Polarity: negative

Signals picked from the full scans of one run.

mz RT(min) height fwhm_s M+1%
137.007 0.11 4.2e1 4 -
137.009 0.58 4.6e1 14 -
114.988 0.71 3.1e2 5 -
386.941 0.71 2.9e2 3 -
501.920 0.71 2.8e2 3 -
174.957 0.71 2.4e2 5 -
503.913 0.71 1.5e2 3 -
614.896 0.71 1.4e2 3 -
519.884 0.71 7.7e1 4 -
115.990 0.71 5.6e1 5 -
748.846 0.71 5.1e1 4 -
146.961 0.71 4.2e1 3 -
500.919 0.72 3.9e2 3 -
288.937 0.72 3.7e2 4 26
502.918 0.72 3.0e2 3 -
273.962 0.72 2.8e2 4 -
274.959 0.72 2.7e2 4 23
516.897 0.72 2.7e2 3 53
402.915 0.72 2.4e2 4 -
616.896 0.72 1.5e2 3 -
630.874 0.72 1.4e2 3 -
388.938 0.72 1.4e2 3 -
387.944 0.72 1.2e2 4 -
615.902 0.72 1.2e2 3 -
403.918 0.72 1.1e2 3 -
730.879 0.72 1.1e2 3 -
532.872 0.72 1.0e2 3 44
418.895 0.72 8.7e1 3 -
744.860 0.72 8.6e1 3 -
130.976 0.72 7.7e1 4 -
729.875 0.72 7.0e1 3 -
745.855 0.72 6.9e1 3 -
426.917 0.72 5.4e1 4 -
761.830 0.72 5.0e1 2 -
647.851 0.72 4.5e1 3 -
875.812 0.72 3.7e1 3 -
763.810 0.72 3.6e1 2 -
632.872 0.73 1.1e2 3 60
404.917 0.73 1.1e2 4 -
116.988 0.73 6.1e1 4 -
728.884 0.73 6.1e1 3 -
304.915 0.74 6.3e1 5 -
158.977 0.76 8.1e2 6 16
410.864 0.76 4.8e2 2 -
242.940 0.77 7.2e2 2 -
412.863 0.77 1.8e2 2 -
215.046 0.77 1.0e2 3 -
145.932 0.77 7.3e1 3 -
190.931 0.77 5.6e1 2 -
380.843 0.78 1.0e3 3 6
548.765 0.78 9.2e2 3 -
464.804 0.78 8.9e2 2 -
632.727 0.78 7.8e2 3 -
716.687 0.78 7.1e2 3 -
800.649 0.78 6.5e2 3 -
802.651 0.78 4.9e2 3 -
884.611 0.78 4.8e2 3 -
550.764 0.78 4.6e2 3 -
634.726 0.78 4.4e2 3 -
968.575 0.78 3.9e2 3 -
886.615 0.78 3.9e2 3 -
970.581 0.78 3.5e2 2 -
1138.499 0.78 3.2e2 3 -
1306.430 0.78 2.8e2 2 -
804.653 0.78 1.5e2 3 -
280.910 0.78 1.2e2 3 -
1728.245 0.78 1.1e2 3 -
1137.497 0.78 9.7e1 2 -
1298.431 0.78 7.0e1 4 -
296.881 0.79 1.3e3 3 6
212.921 0.79 4.9e2 3 -
466.805 0.79 3.1e2 3 -
112.986 0.79 1.6e2 3 -
972.579 0.79 1.2e2 2 -
1266.430 0.79 9.4e1 3 -
214.921 0.79 7.4e1 3 -
890.572 0.79 6.6e2 2 -
638.686 0.79 6.3e2 2 -
554.723 0.79 4.9e2 3 -
974.534 0.79 4.3e2 2 -
1064.462 0.79 2.1e2 3 -
129.965 0.79 7.9e1 3 -
874.601 0.79 7.0e1 4 -
128.957 0.80 2.6e3 3 -
814.567 0.80 2.8e2 4 -
130.959 0.80 2.5e2 3 -
1384.362 0.80 3.8e1 3 -
760.611 0.81 4.6e2 3 -
796.589 0.81 6.4e1 3 -
173.104 0.82 7.1e2 3 -
104.034 0.82 6.8e2 2 -
131.083 0.82 1.9e2 5 -
131.046 0.83 6.7e2 2 -
132.029 0.84 1.5e3 2 -
145.060 0.84 1.1e3 2 -
333.062 0.84 3.1e2 4 -
108.903 0.84 3.0e2 2 -
127.051 0.84 2.4e2 2 -
678.648 0.84 2.2e2 4 -
504.764 0.85 4.0e2 4 -
333.059 0.85 3.8e2 3 -
368.831 0.85 3.1e2 3 -
640.694 0.85 2.6e2 2 -
259.022 0.85 1.8e2 4 -
486.755 0.85 1.7e2 2 -
350.822 0.85 1.6e2 3 -
642.690 0.85 1.3e2 4 -
680.649 0.85 1.1e2 3 -
128.036 0.85 1.1e2 3 -
245.043 0.85 5.3e2 3 -
162.941 0.85 5.1e2 2 -
232.897 0.85 3.5e2 3 -
197.918 0.85 2.6e2 3 -
469.781 0.85 1.3e2 3 -
159.967 0.85 1.2e2 2 -
165.042 0.85 7.9e1 3 -
195.055 0.86 9.8e1 4 -
738.930 0.86 5.8e1 5 -
353.093 0.87 1.5e2 4 -
383.102 0.88 4.9e1 2 -
367.110 0.88 4.2e1 3 -
603.007 0.89 1.2e2 4 -
107.993 0.89 5.2e1 4 -
135.031 0.90 7.5e1 4 -
299.032 0.90 5.2e1 3 -
316.742 0.91 2.1e2 3 -
261.077 0.91 1.3e2 4 -
535.042 0.91 5.3e1 12 -
565.047 0.92 5.9e2 13 19
126.906 0.92 7.7e1 5 -
232.891 0.93 2.5e2 4 -
606.076 0.93 1.5e2 5 -
262.060 0.93 1.5e2 2 -
781.201 0.94 5.0e2 3 -
764.140 0.95 1.9e3 2 30
718.152 0.95 1.8e3 2 30
799.068 0.95 1.4e3 2 27
341.106 0.95 9.9e2 3 16
601.133 0.95 3.2e2 3 20
194.931 0.95 2.5e2 3 -
566.160 0.95 2.1e2 3 -
519.996 0.95 2.0e2 2 -
683.226 0.95 1.7e2 3 -
474.008 0.95 1.3e2 2 -
1222.107 0.95 1.1e2 2 -
913.270 0.95 3.6e1 3 -
424.024 0.96 2.2e3 3 13
423.032 0.96 2.2e3 3 -
845.056 0.96 1.5e3 2 29
837.027 0.96 1.3e3 3 27
378.037 0.96 1.2e3 2 14
883.016 0.96 9.6e2 3 33
439.082 0.96 8.4e2 4 36
358.027 0.96 4.2e2 3 15
791.040 0.96 3.5e2 3 33
880.208 0.96 3.5e2 2 38
501.985 0.96 2.6e2 3 -
1260.075 0.96 1.4e2 2 -
179.058 0.96 1.4e2 4 -
928.190 0.96 1.3e2 2 -
1268.091 0.96 1.2e2 3 -
503.164 0.96 1.1e2 3 -
209.067 0.96 1.0e2 3 -
887.016 0.96 8.8e1 3 -
1227.142 0.96 6.7e1 2 -
643.175 0.96 5.2e1 3 -
1300.048 0.96 4.8e1 3 -
897.034 0.96 4.7e1 4 -
851.990 0.96 4.4e1 3 -
867.062 0.96 3.7e1 3 -
337.078 0.96 9.4e1 3 -
1018.942 0.96 7.7e1 5 43
841.022 0.96 7.1e1 4 -
760.081 0.96 5.4e1 2 -
491.996 0.96 4.8e1 4 -
557.951 0.97 4.9e2 5 16
436.044 0.97 2.0e2 5 -
540.056 0.97 1.1e2 3 -
495.967 0.97 5.8e1 4 -
939.999 0.97 5.3e1 2 -
1020.959 0.97 4.9e1 5 -
360.718 0.98 3.5e1 5 -
115.004 0.99 8.9e1 12 -
133.014 1.00 1.3e2 11 -
693.877 1.00 1.0e2 4 -
232.887 1.00 8.6e1 5 -
602.994 1.00 5.0e1 4 -
491.990 1.00 4.2e1 4 -
647.889 1.01 6.1e1 5 -
566.057 1.05 7.2e1 4 -
491.984 1.05 4.0e1 3 -
535.031 1.06 4.6e1 6 -
358.027 1.06 4.5e1 2 -
247.843 1.06 3.8e1 6 -
837.016 1.10 6.4e1 2 -
601.135 1.10 3.5e1 4 -
503.163 1.12 5.9e1 5 -
503.158 1.14 5.1e1 7 -
885.015 1.29 3.2e2 4 28
290.981 1.29 3.5e1 5 -
424.023 1.29 1.8e3 3 15
423.032 1.29 1.8e3 3 -
883.017 1.29 8.2e2 3 -
845.058 1.29 6.6e2 3 31
358.027 1.29 5.3e2 3 -
1152.143 1.29 1.7e2 2 -
520.945 1.29 7.1e1 3 -
899.974 1.29 6.9e1 2 -
557.956 1.29 6.5e1 6 -
407.002 1.29 5.8e1 3 -
422.511 1.29 5.6e1 2 -
259.013 1.29 4.0e1 3 -
503.982 1.29 3.6e1 2 -
559.941 1.30 3.5e1 6 -
337.079 1.34 1.4e2 6 -
210.088 1.38 3.4e1 3 -
137.009 1.39 4.7e1 33 -
167.024 1.39 3.5e1 5 -
359.997 1.43 1.9e2 10 -
160.009 1.44 5.1e1 8 -
457.960 1.44 3.4e1 4 -
344.033 1.45 1.7e2 9 -
354.061 1.45 3.9e1 5 -
666.072 1.45 2.3e2 7 -
288.067 1.45 8.4e1 5 -
128.035 1.45 8.1e1 8 -
651.116 1.45 6.9e1 7 34
358.022 1.45 6.1e1 4 -
272.090 1.46 2.8e2 8 11
358.991 1.46 2.3e2 12 -
179.047 1.46 6.5e1 8 -
637.126 1.46 5.9e1 6 -
705.036 1.46 4.3e1 5 -
273.090 1.46 3.6e1 4 -
306.074 1.47 8.7e2 8 -
254.079 1.47 1.5e2 9 -
210.090 1.47 8.8e1 8 -
308.081 1.47 8.6e1 5 -
637.117 1.47 6.8e1 5 -
330.040 1.47 5.2e1 9 -
404.046 1.47 4.2e1 7 -
362.005 1.47 3.5e1 4 -
667.078 1.48 1.6e2 7 42
307.082 1.48 1.5e2 8 -
143.047 1.48 9.0e1 9 -
308.076 1.48 8.8e1 8 -
288.071 1.48 7.7e1 5 -
376.036 1.48 3.6e1 5 -
338.071 1.49 6.7e1 3 -
360.996 1.50 4.5e1 5 -
540.055 1.55 2.4e2 6 -
437.049 1.60 4.6e1 8 -
436.042 1.63 2.5e2 10 -
128.034 1.69 4.7e1 9 -
358.033 1.70 9.3e1 6 -
422.024 1.73 5.9e1 14 -
330.121 1.84 8.0e1 2 -
764.215 1.87 4.3e1 2 -
765.228 1.88 9.2e1 3 -
665.067 1.89 1.3e2 5 -
427.145 1.89 1.1e2 3 -
649.098 1.89 5.3e1 4 -
137.010 1.89 4.6e1 39 -
399.153 1.89 3.6e1 4 -
611.142 1.89 1.3e3 4 27
664.058 1.89 1.3e2 4 -
665.060 1.89 1.1e2 3 -
709.123 1.89 4.4e1 2 -
667.066 1.89 4.2e1 5 -
306.080 1.89 4.1e1 8 -
344.043 1.89 3.8e1 3 -
554.067 1.90 5.5e1 5 -
326.115 1.92 4.4e1 4 -
422.025 1.93 3.5e1 8 -
645.195 1.97 6.0e1 4 23
763.212 1.98 1.2e2 4 38
450.057 2.00 9.9e1 5 19
647.205 2.02 1.2e2 3 23
162.058 2.04 7.8e1 2 -
133.050 2.04 6.5e1 3 -
114.056 2.05 7.2e1 4 -
685.187 2.05 6.7e1 5 -
340.126 2.19 8.0e1 3 -
137.009 2.19 4.8e1 26 -
500.142 2.24 2.1e2 2 -
611.140 2.26 5.4e1 3 -
643.117 2.29 1.5e2 4 26
536.110 2.32 7.1e2 3 24
590.034 2.32 6.5e1 4 37
611.150 2.32 4.3e1 7 -
147.064 2.33 7.7e1 2 -
464.075 2.39 2.0e2 3 -
481.062 2.40 2.2e2 3 -
208.062 2.44 1.4e2 2 -
303.075 2.46 7.4e1 3 -
432.003 2.54 5.9e1 2 -
309.069 2.55 6.3e1 4 -
137.007 2.56 3.9e1 3 -
338.090 2.57 7.4e1 3 24
813.070 2.58 3.8e2 3 -
463.052 2.58 3.4e2 4 20
865.983 2.58 3.4e2 3 -
485.990 2.58 2.9e2 3 -
479.044 2.58 2.9e2 4 -
409.041 2.58 2.8e2 4 -
504.948 2.58 1.7e2 5 -
835.053 2.58 1.4e2 3 37
815.064 2.58 1.3e2 2 -
1275.036 2.58 1.2e2 2 -
786.021 2.58 1.0e2 3 -
481.043 2.58 4.5e1 4 -
839.029 2.58 4.0e1 3 -
408.024 2.59 2.2e3 3 -
407.032 2.59 2.1e3 3 -
406.508 2.59 1.9e2 2 -
837.034 2.59 1.5e2 3 -
259.015 2.59 7.7e1 2 -
1278.037 2.59 6.8e1 3 -
853.026 2.59 6.2e1 3 -
422.027 2.60 4.5e2 5 16
477.028 2.60 1.6e2 4 25
458.951 2.60 3.8e1 5 -
413.990 2.66 9.9e1 2 -
317.079 2.66 5.3e1 3 -
415.001 2.67 6.7e1 3 -
315.068 2.68 9.8e2 4 -
374.059 2.68 2.4e2 3 -
322.098 2.70 6.6e1 4 -
137.010 2.77 4.7e1 13 -
161.083 2.82 6.4e1 4 -
404.006 2.85 6.0e1 4 -
577.007 2.86 5.6e1 3 -
478.083 2.87 1.6e3 3 19
137.011 2.89 4.2e1 12 -
568.082 2.95 4.7e1 3 -
727.191 2.97 2.2e2 2 -
431.998 2.99 3.3e1 2 -
322.094 3.02 3.7e1 3 -
137.012 3.09 4.3e1 7 -
420.042 3.13 1.3e3 2 -
436.041 3.13 4.0e2 3 -
422.045 3.13 2.4e2 3 18
508.100 3.15 3.8e2 3 20
285.061 3.21 3.1e2 3 -
161.082 3.22 1.4e2 3 -
203.082 3.23 5.3e1 3 -
371.102 3.23 4.2e1 4 -
551.174 3.31 1.8e2 2 -
343.071 3.31 5.5e1 3 -
137.011 3.36 4.6e1 9 -
563.033 3.37 4.4e1 2 -
534.077 3.37 3.3e1 3 -
642.974 3.38 5.0e1 4 -
1040.141 3.38 4.8e1 3 -
493.093 3.39 3.0e3 2 -
494.100 3.39 2.6e3 3 -
428.105 3.39 3.2e2 4 22
496.108 3.39 1.7e2 3 -
860.207 3.39 1.6e2 2 -
591.026 3.39 1.1e2 4 -
962.159 3.39 8.6e1 3 -
964.138 3.39 8.6e1 3 -
447.011 3.40 5.0e3 2 -
940.165 3.40 7.5e2 3 41
1441.143 3.40 9.3e1 2 -
290.987 3.40 8.1e1 4 -
994.070 3.40 7.8e1 4 100
1091.051 3.40 4.5e1 3 -
448.045 3.41 3.0e3 2 -
449.033 3.41 2.1e3 2 -
447.688 3.41 8.3e2 2 -
815.158 3.41 6.4e2 3 41
895.115 3.41 5.2e2 3 43
450.050 3.41 3.7e2 4 -
447.552 3.41 3.5e2 2 -
479.047 3.41 2.9e2 4 22
527.014 3.41 2.7e2 3 24
572.058 3.41 1.9e2 4 -
917.097 3.41 1.5e2 4 39
919.079 3.41 1.4e2 3 45
388.076 3.41 1.4e2 3 -
259.011 3.41 8.6e1 3 -
1398.099 3.41 8.1e1 3 94
951.028 3.41 7.2e1 3 -
545.019 3.41 6.8e1 4 -
248.850 3.41 6.2e1 3 -
445.038 3.41 6.2e1 4 -
1046.996 3.41 4.7e1 3 -
720.998 3.41 3.8e1 4 -
948.028 3.42 3.8e2 3 51
463.051 3.42 1.4e2 4 -
933.080 3.42 6.3e1 4 -
597.931 3.42 4.6e1 3 -
517.978 3.42 4.4e1 3 -
451.052 3.44 2.6e2 7 21
223.061 3.44 2.5e2 2 -
537.199 3.44 5.4e1 2 -
901.263 3.48 1.1e2 2 -
551.182 3.48 3.4e1 5 -
388.075 3.52 3.3e2 3 13
